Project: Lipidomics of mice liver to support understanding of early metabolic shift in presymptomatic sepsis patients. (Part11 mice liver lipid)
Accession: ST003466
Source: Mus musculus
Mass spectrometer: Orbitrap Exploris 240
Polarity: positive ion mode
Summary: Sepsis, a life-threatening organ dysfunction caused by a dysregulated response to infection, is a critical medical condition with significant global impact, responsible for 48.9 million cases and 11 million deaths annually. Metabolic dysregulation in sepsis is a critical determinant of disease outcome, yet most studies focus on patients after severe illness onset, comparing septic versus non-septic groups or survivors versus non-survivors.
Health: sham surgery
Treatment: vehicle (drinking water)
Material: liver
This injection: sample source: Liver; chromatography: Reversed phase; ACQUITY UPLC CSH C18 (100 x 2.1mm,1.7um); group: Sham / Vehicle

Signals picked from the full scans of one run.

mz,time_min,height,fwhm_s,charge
667.176,4.11,3.0e7,4,1
730.245,4.11,8.6e6,5,1
595.137,4.11,7.5e6,4,1
596.223,4.14,3.8e8,4,1
519.139,4.14,5.1e7,4,1
624.254,4.14,1.4e7,4,1
202.078,4.15,5.0e6,5,1
642.210,4.19,5.6e6,4,1
762.180,4.35,8.3e7,7,1
790.211,4.37,1.3e7,7,1
783.109,4.39,4.7e6,6,1
552.197,4.44,8.3e7,5,1
371.101,4.44,1.4e7,5,1
445.120,4.44,5.8e6,5,1
612.163,4.55,2.6e8,5,1
595.137,4.55,1.2e7,5,1
640.195,4.55,7.9e6,5,1
552.197,4.70,2.8e7,4,1
797.161,4.73,1.7e7,8,-
819.282,4.73,1.5e7,7,-
446.121,4.73,6.1e6,6,-
803.245,4.73,5.9e6,6,-
202.078,4.74,4.5e7,5,1
371.101,4.74,1.7e7,6,1
355.070,4.74,1.2e7,6,1
778.156,4.74,1.2e7,5,1
781.187,4.74,1.1e7,6,-
782.186,4.74,1.0e7,5,1
429.089,4.74,5.2e6,5,-
790.248,4.74,5.2e6,7,1
776.232,4.75,3.0e9,6,1
804.264,4.75,1.1e8,7,1
832.295,4.75,4.9e7,6,1
741.195,4.75,4.0e7,5,-
742.196,4.75,3.7e7,5,1
299.062,4.75,1.4e7,5,1
445.120,4.75,1.3e7,6,-
359.028,4.75,7.5e6,5,1
503.108,4.75,7.2e6,5,1
389.112,4.75,6.2e6,5,-
519.139,4.75,5.7e6,5,1
820.279,4.76,1.3e7,7,1
799.160,4.76,1.1e7,8,1
203.086,4.76,8.6e6,5,-
225.043,4.76,4.9e6,5,-
818.280,4.77,2.0e7,7,-
798.162,4.77,1.3e7,7,-
670.468,4.79,7.2e6,5,1
726.530,4.79,6.8e6,5,1
552.197,4.84,1.5e7,5,1
762.180,4.91,1.4e8,5,1
790.211,4.91,1.0e7,6,1
745.154,4.91,5.2e6,5,1
836.199,4.96,7.3e6,5,1
519.139,4.99,4.7e6,5,1
804.553,5.06,8.1e6,8,1
778.538,5.15,5.0e6,6,1
669.155,5.24,4.8e6,5,1
780.553,5.25,2.6e7,7,1
686.182,5.25,1.4e7,5,1
762.180,5.28,9.8e7,5,1
783.109,5.28,7.7e6,6,1
767.135,5.28,7.2e6,6,1
790.211,5.30,3.2e7,5,1
804.226,5.30,8.5e6,6,1
804.553,5.34,3.7e7,7,1
854.569,5.35,1.6e7,6,1
670.242,5.40,4.2e8,5,1
698.273,5.40,1.8e7,6,1
593.158,5.40,1.3e7,5,1
202.078,5.40,4.7e6,7,1
912.197,5.41,9.3e6,6,1
716.229,5.44,5.5e6,5,1
876.560,5.51,5.6e6,6,1
754.538,5.51,4.7e6,7,1
804.226,5.52,4.8e6,5,1
762.180,5.54,2.2e7,5,1
790.211,5.54,1.4e7,6,1
612.200,5.64,5.6e6,7,1
912.197,5.66,1.4e7,7,1
940.228,5.66,8.7e6,6,1
915.196,5.66,5.5e6,7,1
830.569,5.67,7.3e7,7,1
902.575,5.68,6.4e6,7,1
762.507,5.70,9.3e6,7,1
780.554,5.71,5.2e7,7,1
686.182,5.73,1.5e8,6,1
730.538,5.73,1.8e7,7,1
742.244,5.73,1.2e7,5,1
836.199,5.74,1.2e7,6,1
804.553,5.77,8.0e6,8,1
912.197,5.82,2.0e7,7,1
940.228,5.83,1.2e7,7,1
968.260,5.83,6.8e6,7,1
626.216,5.86,1.2e8,5,1
371.101,5.86,5.7e6,7,1
654.247,5.87,8.0e6,6,1
792.553,5.90,6.8e6,7,1
762.180,5.95,2.4e7,6,1
756.554,5.96,1.3e8,10,1
790.212,5.96,8.4e6,7,1
806.569,6.06,1.4e8,7,1
780.554,6.06,6.1e7,6,1
702.214,6.06,1.9e7,5,1
788.522,6.06,8.2e6,7,1
687.185,6.06,6.5e6,6,1
595.136,6.06,6.3e6,5,1
828.551,6.06,5.9e6,5,1
685.187,6.07,9.5e6,5,-
686.186,6.07,7.5e6,7,-
818.568,6.09,5.4e6,7,1
738.508,6.10,9.4e6,7,1
816.214,6.12,1.9e7,6,1
815.214,6.12,1.7e7,7,-
851.166,6.12,1.1e7,7,1
359.029,6.12,6.7e6,7,-
850.251,6.13,2.3e9,7,1
906.313,6.13,6.2e7,7,1
202.078,6.13,2.7e7,7,-
851.144,6.13,1.5e7,7,1
355.070,6.13,1.2e7,6,1
299.062,6.13,8.1e6,7,1
371.101,6.13,6.4e6,6,1
878.282,6.14,9.2e7,9,1
871.180,6.14,1.3e7,8,1
203.086,6.14,6.5e6,7,-
877.262,6.14,6.4e6,7,-
892.298,6.15,2.1e7,9,1
268.978,6.16,5.2e6,7,-
626.216,6.24,2.2e7,6,1
702.213,6.28,9.9e7,6,1
730.245,6.28,2.5e7,7,1
685.187,6.28,2.4e7,6,1
595.137,6.28,2.1e7,6,1
723.143,6.28,7.8e6,8,1
744.260,6.28,7.6e6,8,1
782.569,6.31,2.1e8,7,1
804.551,6.31,6.3e6,7,1
698.499,6.32,6.3e6,6,1
836.199,6.33,1.5e7,7,1
768.554,6.33,8.5e6,7,1
626.216,6.45,1.6e7,10,1
744.260,6.51,1.6e7,10,1
832.585,6.51,8.8e6,13,1
702.213,6.52,3.7e8,6,1
595.137,6.52,6.2e7,7,1
667.177,6.52,3.1e7,6,1
685.187,6.52,1.7e7,6,1
723.143,6.52,1.5e7,8,1
651.145,6.52,5.8e6,7,1
563.074,6.52,5.5e6,6,1
202.078,6.52,5.4e6,8,1
730.245,6.55,5.6e7,9,1
728.229,6.55,7.6e6,7,1
758.276,6.55,7.1e6,7,1
707.169,6.56,1.9e7,8,1
738.507,6.58,6.6e6,10,1
756.554,6.60,7.5e7,7,1
794.569,6.60,1.4e7,8,1
912.197,6.60,5.3e6,23,-
744.554,6.61,5.3e7,7,1
369.352,6.61,5.3e6,10,1
764.522,6.64,1.7e7,10,1
703.575,6.68,6.9e7,8,1
828.551,6.72,4.2e7,12,-
844.525,6.73,1.1e7,11,1
741.526,6.75,5.8e6,8,-
806.569,6.77,2.2e9,8,1
202.078,6.77,1.4e7,8,1
829.554,6.79,2.2e7,12,1
740.522,6.79,1.3e7,8,-
770.570,6.83,1.7e7,10,1
706.539,6.84,7.0e6,7,1
738.647,6.96,5.3e6,8,1
832.585,6.98,2.8e8,9,1
854.567,6.99,1.6e7,7,1
836.544,7.00,7.9e6,7,1
744.260,7.14,3.6e8,7,1
772.292,7.15,1.9e7,6,1
760.200,7.17,5.2e6,7,1
754.535,7.18,4.9e6,8,1
732.554,7.19,1.0e8,10,1
536.165,7.21,1.2e7,7,1
887.563,7.24,1.3e7,7,1
904.591,7.25,5.5e7,6,1
627.535,7.25,1.0e7,6,1
783.667,7.26,6.7e6,9,-
782.569,7.27,2.5e9,9,1
202.078,7.27,2.1e7,9,-
764.522,7.28,4.5e8,8,1
858.598,7.28,6.8e6,9,-
203.086,7.28,4.7e6,8,-
782.446,7.31,6.1e6,9,1
804.551,7.34,2.7e7,14,1
820.524,7.34,8.1e6,13,1
786.504,7.34,5.1e6,12,1
830.567,7.43,1.6e7,9,1
894.277,7.46,5.0e6,6,1
846.540,7.46,5.0e6,8,1
908.293,7.47,9.2e6,5,1
